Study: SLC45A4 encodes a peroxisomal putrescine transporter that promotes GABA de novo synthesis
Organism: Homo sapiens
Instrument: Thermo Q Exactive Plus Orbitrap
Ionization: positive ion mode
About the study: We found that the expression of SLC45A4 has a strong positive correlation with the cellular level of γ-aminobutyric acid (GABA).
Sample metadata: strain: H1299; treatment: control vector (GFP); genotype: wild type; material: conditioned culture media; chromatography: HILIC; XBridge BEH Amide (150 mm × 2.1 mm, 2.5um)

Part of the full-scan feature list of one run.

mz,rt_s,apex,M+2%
668.823,145,8.8e4,-
685.849,145,5.2e4,-
828.677,145,5.0e4,-
598.915,146,1.9e5,-
573.912,146,1.4e5,-
620.885,146,4.9e4,-
258.030,146,5.3e4,-
223.059,148,4.8e4,-
591.938,151,2.5e5,-
168.066,151,2.3e5,-
615.942,151,2.1e5,-
610.932,151,2.1e5,-
574.912,151,2.0e5,-
567.942,151,1.3e5,-
512.896,151,1.2e5,-
539.883,151,1.2e5,-
495.869,151,1.2e5,-
593.905,151,9.8e4,-
533.886,151,9.1e4,-
179.118,151,5.1e4,-
828.676,151,4.6e4,-
202.144,151,4.5e4,-
389.258,151,4.5e4,-
596.915,151,4.4e4,-
550.915,152,1.7e5,-
619.883,152,2.5e5,-
573.912,152,1.4e5,-
536.886,152,9.5e4,-
599.915,152,4.8e4,-
280.954,153,7.7e4,-
150.055,153,6.9e4,-
233.079,155,7.4e4,-
617.887,157,6.2e4,-
393.298,157,4.5e4,-
574.912,158,2.8e5,-
610.932,158,2.1e5,-
612.942,158,1.8e5,-
593.905,158,1.0e5,-
595.915,158,9.0e4,-
577.872,158,8.5e4,-
930.709,158,4.6e4,-
567.942,158,1.4e5,-
512.896,158,1.2e5,-
586.964,158,8.2e4,-
482.406,158,5.6e4,-
828.678,158,5.1e4,-
619.882,158,2.7e5,-
550.915,158,2.1e5,-
573.912,158,1.6e5,-
557.915,158,1.3e5,-
495.869,158,1.2e5,-
533.885,158,1.1e5,-
540.891,158,1.1e5,-
668.823,158,7.4e4,-
248.170,159,6.6e4,-
203.934,159,6.3e4,-
239.089,162,7.0e4,-
253.128,162,4.4e4,-
268.104,163,4.9e4,-
610.932,163,1.7e5,-
593.905,163,9.5e4,-
617.887,163,5.4e4,-
163.100,163,4.5e4,-
574.912,164,2.9e5,-
214.988,164,2.4e5,-
550.914,164,2.1e5,-
533.886,164,1.2e5,-
613.943,164,6.6e4,-
620.885,164,5.8e4,-
685.849,164,5.0e4,-
580.910,164,1.3e5,-
828.678,164,5.1e4,-
616.941,164,4.8e4,-
930.708,164,4.7e4,-
204.102,165,4.5e4,-
209.139,166,4.7e4,-
242.023,166,1.1e5,-
195.186,167,4.9e4,-
242.100,167,4.8e4,-
159.028,168,9.0e4,-
253.045,169,4.6e4,-
828.678,169,5.3e4,-
550.915,169,2.0e5,-
580.910,169,1.3e5,-
593.905,169,9.4e4,-
574.912,170,2.9e5,-
610.932,170,1.7e5,-
536.886,170,1.2e5,-
533.886,170,9.6e4,-
595.914,170,8.9e4,-
620.885,170,7.2e4,-
574.938,170,6.7e4,-
205.994,170,5.3e4,-
342.239,170,5.2e4,-
599.915,170,5.1e4,-
616.942,170,4.6e4,-
199.039,170,1.2e5,-
201.997,170,9.1e4,-
296.171,170,4.9e4,-
385.279,170,4.4e4,-
